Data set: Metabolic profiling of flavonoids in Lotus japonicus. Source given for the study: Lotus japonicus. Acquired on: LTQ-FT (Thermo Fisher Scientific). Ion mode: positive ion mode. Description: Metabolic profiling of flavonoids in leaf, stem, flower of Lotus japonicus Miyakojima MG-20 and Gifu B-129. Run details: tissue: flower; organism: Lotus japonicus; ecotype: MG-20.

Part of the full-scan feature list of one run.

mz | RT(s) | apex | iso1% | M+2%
609.2718 | 2 | 2.5e5 | - | -
271.1867 | 2 | 2.2e5 | - | -
271.1891 | 10 | 3.5e5 | - | -
609.2684 | 12 | 1.5e5 | 3 | -
1123.6447 | 15 | 4.4e5 | - | -
1123.6336 | 21 | 5.1e5 | - | -
609.2674 | 23 | 1.6e5 | - | -
207.1596 | 23 | 1.3e5 | - | -
207.1581 | 26 | 1.2e5 | - | -
1123.6429 | 27 | 4.7e5 | - | -
235.1823 | 36 | 2.5e5 | - | -
609.2639 | 38 | 2.2e5 | - | -
1123.6354 | 40 | 6.9e5 | - | -
207.1601 | 40 | 1.5e5 | - | -
271.1891 | 41 | 3.1e5 | - | -
1124.6324 | 45 | 3.4e5 | - | -
1123.6426 | 46 | 5.2e5 | - | -
609.2658 | 48 | 1.8e5 | 35 | -
1123.6374 | 52 | 5.9e5 | - | -
609.2805 | 52 | 2.6e5 | - | -
207.1611 | 53 | 1.3e5 | - | -
1123.6428 | 57 | 5.5e5 | - | -
609.2730 | 57 | 2.4e5 | 22 | -
609.2723 | 60 | 2.1e5 | - | -
1123.7457 | 61 | 3.7e5 | - | -
1123.6385 | 67 | 4.4e5 | - | -
235.1822 | 75 | 2.3e5 | - | -
609.2674 | 80 | 2.1e5 | - | -
1123.6314 | 83 | 5.1e5 | - | -
1125.6515 | 83 | 1.4e5 | - | -
1123.6423 | 89 | 4.3e5 | - | -
1124.7399 | 97 | 2.6e5 | - | -
1123.6324 | 103 | 3.8e5 | - | -
609.2663 | 105 | 1.6e5 | - | -
1123.6447 | 121 | 4.0e5 | - | -
235.1807 | 121 | 2.0e5 | - | -
207.1590 | 121 | 1.3e5 | - | -
609.2682 | 123 | 1.9e5 | - | -
609.2666 | 126 | 1.6e5 | - | -
235.1789 | 129 | 1.9e5 | - | -
1123.6430 | 134 | 3.9e5 | - | -
609.2689 | 145 | 1.5e5 | - | -
1123.6369 | 150 | 2.1e5 | - | -
271.1877 | 166 | 1.5e5 | - | -
235.1785 | 167 | 2.0e5 | - | -
207.1603 | 171 | 1.2e5 | - | -
1123.6354 | 176 | 3.0e5 | - | -
271.1879 | 182 | 1.6e5 | - | -
1123.6066 | 202 | 2.5e5 | - | -
609.2725 | 234 | 1.3e5 | - | -
271.1848 | 241 | 1.5e5 | - | -
609.2669 | 243 | 1.4e5 | - | -
1123.6410 | 246 | 2.2e5 | - | -
609.2703 | 246 | 1.4e5 | 36 | -
271.1894 | 252 | 1.4e5 | - | -
1123.6442 | 255 | 2.3e5 | - | -
1123.6403 | 279 | 1.9e5 | - | -
1124.6209 | 280 | 1.3e5 | - | -
609.2699 | 290 | 1.6e5 | - | -
609.2663 | 297 | 2.2e5 | - | -
1139.6132 | 322 | 1.9e5 | - | -
1139.6517 | 322 | 2.5e5 | 68 | 29
1139.6141 | 330 | 1.2e5 | - | -
206.8874 | 332 | 1.5e5 | - | -
378.9819 | 341 | 3.4e5 | 9 | 19
548.9915 | 342 | 1.7e5 | - | -
265.1142 | 345 | 1.5e5 | 9 | -
399.1444 | 346 | 1.8e5 | 17 | -
564.2132 | 361 | 2.2e5 | 22 | -
455.1159 | 362 | 2.4e5 | 19 | 8
609.2806 | 365 | 1.3e5 | - | -
490.1765 | 366 | 1.4e5 | 18 | -
325.1126 | 367 | 1.9e5 | - | -
262.1278 | 368 | 2.7e5 | - | -
381.0792 | 369 | 2.0e5 | 13 | 7
325.1128 | 369 | 1.9e5 | 14 | -
475.1768 | 369 | 1.8e5 | 19 | -
1139.6498 | 374 | 1.2e5 | - | -
204.0840 | 375 | 2.4e5 | - | -
322.1475 | 380 | 2.5e5 | - | -
293.0628 | 380 | 1.8e5 | - | -
609.2724 | 381 | 1.8e5 | - | -
381.0801 | 382 | 6.4e5 | 7 | 11
458.1866 | 387 | 1.2e6 | 18 | 2
365.2722 | 391 | 1.4e5 | - | -
360.1499 | 393 | 1.5e5 | 13 | -
381.0786 | 393 | 6.7e5 | - | -
475.1768 | 396 | 2.9e5 | 19 | -
504.1921 | 398 | 2.4e5 | 21 | -
365.1065 | 408 | 1.3e5 | - | -
365.1037 | 408 | 1.7e5 | - | -
381.0791 | 420 | 2.0e5 | - | -
609.2652 | 420 | 1.8e5 | - | -
228.1341 | 424 | 2.6e5 | - | -
664.1161 | 424 | 2.0e5 | 24 | -
381.0811 | 435 | 1.9e5 | - | -
201.1232 | 436 | 5.0e5 | - | -
235.1782 | 437 | 1.3e5 | - | -
235.1822 | 461 | 1.3e5 | - | -
609.2640 | 461 | 1.3e5 | - | -
